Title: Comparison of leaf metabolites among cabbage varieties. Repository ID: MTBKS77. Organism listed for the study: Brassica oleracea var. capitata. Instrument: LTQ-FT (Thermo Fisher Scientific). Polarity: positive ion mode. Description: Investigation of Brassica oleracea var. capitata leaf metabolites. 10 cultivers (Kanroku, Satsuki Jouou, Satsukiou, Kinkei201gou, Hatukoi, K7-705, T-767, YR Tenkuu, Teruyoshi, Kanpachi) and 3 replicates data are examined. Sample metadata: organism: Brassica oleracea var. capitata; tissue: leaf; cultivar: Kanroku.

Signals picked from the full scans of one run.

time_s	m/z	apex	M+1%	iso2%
2760	309.997	2.4e4	-	-
2760	249.206	1.8e4	-	-
2760	537.149	1.4e4	-	-
2762	758.560	2.0e4	-	-
2762	397.382	1.3e4	-	-
2762	696.468	1.2e4	-	-
2764	725.438	8.6e3	-	-
2766	1315.741	1.1e4	-	-
2766	235.165	9.2e3	-	-
2766	708.435	6.5e3	-	-
2768	359.747	1.1e4	-	-
2768	710.452	6.7e3	-	-
2768	469.336	4.6e3	-	-
2772	266.232	2.6e4	-	-
2772	1101.633	1.5e4	-	-
2772	539.626	1.2e4	-	-
2772	727.329	1.0e4	-	-
2772	757.543	6.6e3	-	-
2772	726.469	6.0e3	-	-
2774	1132.739	3.5e4	-	-
2774	740.523	2.8e4	-	-
2774	818.914	1.4e4	-	-
2774	266.228	7.6e3	-	-
2775	888.532	1.3e4	-	-
2775	1125.758	6.8e3	-	-
2775	1124.825	5.7e3	-	-
2777	376.021	1.1e4	-	-
2777	545.944	9.6e3	-	-
2777	598.491	7.7e3	-	-
2779	236.185	1.7e4	-	-
2779	565.350	1.2e4	-	-
2779	852.561	1.1e4	-	-
2779	731.460	8.4e3	-	-
2779	376.051	5.6e3	-	-
2779	727.493	5.4e3	-	-
2781	610.296	1.1e4	-	-
2781	591.366	8.7e3	-	-
2781	1101.766	7.8e3	-	-
2783	308.000	3.1e4	-	-
2783	1104.707	1.4e4	-	-
2783	1083.686	8.9e3	-	-
2783	757.519	8.8e3	-	-
2783	709.510	6.8e3	-	-
2785	725.478	1.0e4	-	-
2785	726.391	8.1e3	-	-
2787	266.232	1.9e4	-	-
2787	376.021	1.1e4	-	-
2787	224.185	1.1e4	-	-
2789	609.270	3.1e4	-	-
2789	338.341	1.9e4	-	-
2789	397.383	1.6e4	-	-
2789	900.532	1.1e4	-	-
2789	811.903	8.0e3	-	-
2789	723.460	7.1e3	-	-
2791	609.291	3.6e4	-	-
2791	1133.743	2.8e4	-	-
2791	539.628	1.4e4	-	-
2791	724.455	8.2e3	-	-
2791	223.507	7.6e3	-	-
2791	725.437	7.5e3	-	-
2791	540.929	6.3e3	-	-
2791	726.471	6.0e3	-	-
2791	540.967	5.4e3	-	-
2793	726.493	1.3e4	-	-
2795	852.562	9.6e3	-	-
2795	758.496	6.7e3	-	-
2797	382.029	3.0e4	-	-
2797	554.156	8.5e3	-	-
2798	253.086	1.1e4	-	-
2798	727.381	7.1e3	-	-
2800	469.353	2.3e4	-	-
2800	810.457	7.9e3	-	-
2802	253.086	1.0e4	-	-
2802	810.340	7.6e3	-	-
2804	327.271	2.6e4	-	-
2804	266.232	2.4e4	-	-
2804	630.191	1.3e4	-	-
2804	269.812	1.3e4	-	-
2804	1101.633	1.2e4	-	-
2804	1134.747	1.1e4	-	-
2804	707.480	1.1e4	-	-
2804	381.027	6.8e3	-	-
2804	703.454	6.6e3	-	-
2806	376.021	1.8e4	-	-
2806	378.018	1.7e4	-	-
2806	609.238	1.3e4	-	-
2806	810.956	7.2e3	-	-
2808	309.997	2.4e4	-	-
2808	345.282	1.6e4	-	-
2808	391.284	9.9e3	-	-
2808	834.521	9.7e3	-	-
2810	757.542	9.4e3	-	-
2810	696.468	9.2e3	-	-
2810	610.306	8.6e3	-	-
2812	308.000	3.1e4	-	-
2812	741.526	1.3e4	-	-
2812	726.442	1.2e4	-	-
2812	359.751	1.1e4	-	-
2812	327.264	6.9e3	-	-
2812	811.878	6.6e3	-	-
